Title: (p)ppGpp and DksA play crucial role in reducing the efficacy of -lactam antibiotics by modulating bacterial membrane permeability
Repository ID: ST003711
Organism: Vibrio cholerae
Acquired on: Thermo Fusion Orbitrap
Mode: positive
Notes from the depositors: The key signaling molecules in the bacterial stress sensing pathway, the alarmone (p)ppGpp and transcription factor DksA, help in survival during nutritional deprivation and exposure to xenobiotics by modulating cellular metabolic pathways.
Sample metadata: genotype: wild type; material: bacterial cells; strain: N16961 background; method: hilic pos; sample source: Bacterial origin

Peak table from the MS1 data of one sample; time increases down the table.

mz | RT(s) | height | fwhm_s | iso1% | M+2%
571.531 | 91 | 1.2e4 | 12 | - | -
548.506 | 91 | 1.1e4 | 12 | - | -
456.602 | 91 | 1.1e4 | 14 | - | -
227.223 | 91 | 1.0e4 | 14 | - | -
708.351 | 91 | 1.0e4 | 11 | - | -
268.831 | 91 | 9.9e3 | 12 | - | -
540.517 | 91 | 9.7e3 | 12 | - | -
645.463 | 91 | 8.8e3 | 11 | - | -
256.264 | 91 | 8.7e3 | 26 | - | -
479.627 | 91 | 7.2e3 | 9 | - | -
400.642 | 91 | 6.8e3 | 11 | - | -
84.081 | 91 | 6.5e3 | 14 | - | -
189.052 | 93 | 9.5e4 | 14 | - | -
468.582 | 93 | 5.4e4 | 16 | - | -
244.787 | 93 | 4.8e4 | 18 | - | -
313.214 | 93 | 4.0e4 | 19 | 18 | -
231.099 | 93 | 3.9e4 | 19 | - | -
119.060 | 93 | 3.2e4 | 14 | - | -
544.512 | 93 | 3.1e4 | 16 | - | -
454.605 | 93 | 2.5e4 | 16 | - | -
466.584 | 93 | 2.1e4 | 18 | - | -
398.644 | 93 | 2.0e4 | 19 | - | -
634.418 | 93 | 1.8e4 | 12 | - | -
692.377 | 93 | 1.8e4 | 12 | - | -
528.538 | 93 | 1.8e4 | 14 | - | -
620.441 | 93 | 1.7e4 | 12 | - | -
168.123 | 93 | 1.6e4 | 14 | - | -
304.743 | 93 | 1.3e4 | 19 | - | -
123.041 | 93 | 1.3e4 | 14 | - | -
123.069 | 93 | 1.3e4 | 9 | - | -
89.060 | 93 | 1.3e4 | 21 | - | -
435.645 | 93 | 1.2e4 | 12 | - | -
419.671 | 93 | 1.2e4 | 12 | - | -
423.666 | 93 | 1.2e4 | 12 | - | -
115.087 | 93 | 1.2e4 | 23 | - | -
96.045 | 93 | 1.1e4 | 19 | - | -
678.400 | 93 | 1.1e4 | 11 | - | -
148.961 | 93 | 9.7e3 | 9 | - | -
450.611 | 93 | 9.6e3 | 12 | - | -
349.733 | 93 | 9.4e3 | 12 | - | -
676.403 | 93 | 9.1e3 | 7 | - | -
710.348 | 93 | 9.0e3 | 12 | - | -
573.528 | 93 | 8.5e3 | 7 | - | -
107.070 | 93 | 8.3e3 | 57 | - | -
499.596 | 93 | 7.8e3 | 9 | - | -
515.570 | 93 | 7.8e3 | 11 | - | -
286.803 | 93 | 7.4e3 | 11 | - | -
99.081 | 93 | 7.3e3 | 11 | - | -
758.222 | 93 | 7.3e3 | 32 | - | -
382.670 | 93 | 7.2e3 | 9 | - | -
191.051 | 93 | 6.9e3 | 9 | - | -
73.076 | 93 | 6.8e3 | 35 | - | -
79.029 | 93 | 6.7e3 | 11 | - | -
296.135 | 95 | 5.6e4 | 23 | 16 | -
470.579 | 95 | 5.1e4 | 16 | - | -
188.825 | 95 | 3.9e4 | 18 | - | -
116.891 | 95 | 3.3e4 | 21 | - | -
363.710 | 95 | 2.8e4 | 16 | - | -
789.468 | 95 | 2.6e4 | 12 | - | -
159.113 | 95 | 2.3e4 | 19 | - | -
482.559 | 95 | 1.8e4 | 14 | - | -
345.738 | 95 | 1.5e4 | 12 | - | -
632.421 | 95 | 1.3e4 | 11 | - | -
284.805 | 95 | 1.2e4 | 14 | - | -
564.480 | 95 | 1.2e4 | 12 | - | -
116.071 | 95 | 1.1e4 | 21 | - | -
587.505 | 95 | 1.1e4 | 11 | - | -
818.359 | 95 | 1.0e4 | 18 | - | -
108.056 | 95 | 1.0e4 | 11 | - | -
663.454 | 95 | 9.7e3 | 30 | - | -
416.616 | 95 | 9.7e3 | 12 | - | -
284.295 | 95 | 8.8e3 | 25 | - | -
696.371 | 95 | 8.6e3 | 11 | - | -
493.604 | 95 | 8.1e3 | 11 | - | -
270.829 | 95 | 7.9e3 | 11 | - | -
69.045 | 97 | 1.0e5 | 14 | - | -
114.894 | 97 | 9.5e4 | 21 | - | -
334.693 | 97 | 7.3e4 | 18 | - | -
139.915 | 97 | 4.9e4 | 16 | - | -
396.647 | 97 | 4.5e4 | 16 | - | -
287.780 | 97 | 3.7e4 | 16 | - | -
213.847 | 97 | 3.0e4 | 16 | - | -
289.777 | 97 | 2.9e4 | 16 | - | -
392.652 | 97 | 2.9e4 | 16 | - | -
340.685 | 97 | 2.7e4 | 16 | - | -
123.072 | 97 | 2.5e4 | 12 | - | -
297.058 | 97 | 2.4e4 | 42 | - | -
546.509 | 97 | 2.3e4 | 16 | - | -
123.419 | 97 | 2.1e4 | 12 | - | -
248.781 | 97 | 2.1e4 | 16 | - | -
347.736 | 97 | 1.9e4 | 14 | - | -
122.693 | 97 | 1.9e4 | 11 | - | -
497.598 | 97 | 1.3e4 | 12 | - | -
513.572 | 97 | 1.2e4 | 12 | - | -
266.753 | 97 | 1.1e4 | 16 | - | -
569.534 | 97 | 1.1e4 | 12 | - | -
215.845 | 97 | 1.0e4 | 14 | - | -
131.118 | 97 | 9.3e3 | 16 | - | -
273.803 | 97 | 9.1e3 | 12 | - | -
376.678 | 97 | 9.1e3 | 14 | - | -
